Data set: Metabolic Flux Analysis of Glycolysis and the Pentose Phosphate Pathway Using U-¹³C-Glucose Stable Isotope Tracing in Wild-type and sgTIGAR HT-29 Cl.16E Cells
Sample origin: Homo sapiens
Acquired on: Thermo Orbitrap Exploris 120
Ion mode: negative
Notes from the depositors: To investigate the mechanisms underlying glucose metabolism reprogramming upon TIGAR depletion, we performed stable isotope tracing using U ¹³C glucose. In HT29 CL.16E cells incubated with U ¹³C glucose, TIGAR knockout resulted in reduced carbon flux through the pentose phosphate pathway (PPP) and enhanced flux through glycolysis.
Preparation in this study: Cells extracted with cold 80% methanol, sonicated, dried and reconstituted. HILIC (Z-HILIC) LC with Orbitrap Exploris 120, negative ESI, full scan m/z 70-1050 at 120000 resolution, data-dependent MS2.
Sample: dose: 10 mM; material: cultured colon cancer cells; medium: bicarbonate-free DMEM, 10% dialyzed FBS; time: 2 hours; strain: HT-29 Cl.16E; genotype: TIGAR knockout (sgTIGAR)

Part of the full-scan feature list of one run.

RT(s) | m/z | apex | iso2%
343 | 178.9727 | 3.9e5 | -
343 | 804.7896 | 3.7e5 | -
343 | 706.8127 | 3.5e5 | -
343 | 676.7455 | 3.2e5 | -
343 | 88.0404 | 2.4e5 | -
343 | 902.7663 | 2.2e5 | -
343 | 296.8823 | 2.1e5 | -
343 | 336.8769 | 2.0e5 | -
343 | 296.8695 | 1.8e5 | -
343 | 390.9003 | 1.8e6 | -
343 | 412.8697 | 1.4e6 | 14
343 | 254.9133 | 9.8e5 | -
343 | 330.8794 | 5.1e5 | -
343 | 300.9092 | 2.8e5 | -
343 | 452.8018 | 2.0e5 | -
343 | 606.9829 | 1.9e5 | -
343 | 428.8561 | 1.8e5 | -
343 | 830.5658 | 1.8e5 | -
343 | 434.8641 | 1.7e6 | -
343 | 201.0710 | 1.3e6 | -
343 | 534.8046 | 5.6e5 | -
343 | 556.7865 | 5.0e5 | -
343 | 130.0874 | 5.0e5 | -
343 | 521.9832 | 3.2e5 | -
343 | 352.8611 | 2.7e5 | -
343 | 356.8616 | 2.5e5 | -
343 | 237.9023 | 2.2e5 | -
343 | 618.7854 | 2.1e5 | -
343 | 291.0833 | 1.9e5 | -
344 | 436.8278 | 1.7e6 | -
344 | 586.8540 | 5.8e5 | -
344 | 232.9024 | 4.3e5 | -
344 | 684.8306 | 2.6e5 | -
344 | 634.7449 | 1.9e5 | -
344 | 296.8948 | 1.0e6 | -
344 | 260.9391 | 4.7e5 | -
344 | 298.8583 | 4.1e5 | -
344 | 318.9198 | 3.8e5 | -
344 | 316.9096 | 3.1e5 | -
344 | 826.7718 | 2.6e5 | -
344 | 279.9491 | 1.9e5 | -
344 | 174.9469 | 8.4e5 | -
344 | 728.7954 | 5.0e5 | -
344 | 610.7996 | 3.9e5 | -
344 | 188.9533 | 2.8e5 | -
344 | 335.8792 | 2.2e5 | -
344 | 394.8465 | 2.0e5 | -
344 | 652.7563 | 1.8e5 | -
344 | 630.8183 | 8.3e5 | -
344 | 654.7635 | 3.0e5 | -
344 | 74.0248 | 2.5e5 | -
344 | 774.7219 | 2.4e5 | -
344 | 259.0225 | 2.0e5 | -
344 | 668.8153 | 1.9e5 | -
345 | 336.8874 | 1.6e6 | -
345 | 197.8950 | 1.6e6 | -
345 | 128.0354 | 3.8e5 | -
345 | 179.8844 | 3.6e5 | -
345 | 518.8449 | 2.9e5 | -
345 | 474.8126 | 2.6e5 | -
345 | 302.0517 | 1.9e5 | -
345 | 680.7875 | 1.8e5 | -
345 | 234.0286 | 5.1e5 | -
345 | 434.8518 | 3.5e5 | -
345 | 450.8381 | 3.8e5 | -
345 | 548.8152 | 2.0e5 | -
345 | 535.0372 | 3.1e5 | -
345 | 848.7542 | 2.6e5 | -
346 | 532.8410 | 1.3e6 | -
346 | 193.0264 | 9.3e5 | -
346 | 198.8932 | 4.8e5 | -
346 | 540.0539 | 2.7e5 | -
346 | 152.9863 | 8.8e5 | -
346 | 198.8991 | 2.4e5 | -
346 | 621.1667 | 1.9e5 | -
347 | 290.0882 | 1.1e6 | -
347 | 194.9004 | 8.3e5 | -
347 | 624.1768 | 6.2e5 | -
347 | 652.8006 | 5.9e5 | -
347 | 322.0445 | 5.0e5 | -
347 | 750.7775 | 4.3e5 | -
347 | 399.1018 | 3.9e5 | -
347 | 135.0209 | 3.5e5 | -
347 | 674.7828 | 2.9e5 | -
347 | 641.8086 | 2.1e5 | -
347 | 592.8202 | 2.1e5 | -
347 | 301.1250 | 2.0e5 | -
347 | 299.1183 | 1.9e5 | -
347 | 293.0982 | 9.0e5 | -
347 | 115.0037 | 6.9e5 | -
347 | 622.1701 | 6.9e5 | -
347 | 397.0951 | 4.0e5 | -
347 | 736.1089 | 1.9e5 | -
347 | 714.1267 | 1.7e5 | -
347 | 265.1479 | 3.7e5 | -
347 | 296.9825 | 3.1e5 | -
347 | 772.7599 | 2.9e5 | -
347 | 174.9884 | 2.1e5 | -
347 | 238.9104 | 1.9e5 | -
348 | 136.0243 | 1.4e6 | -
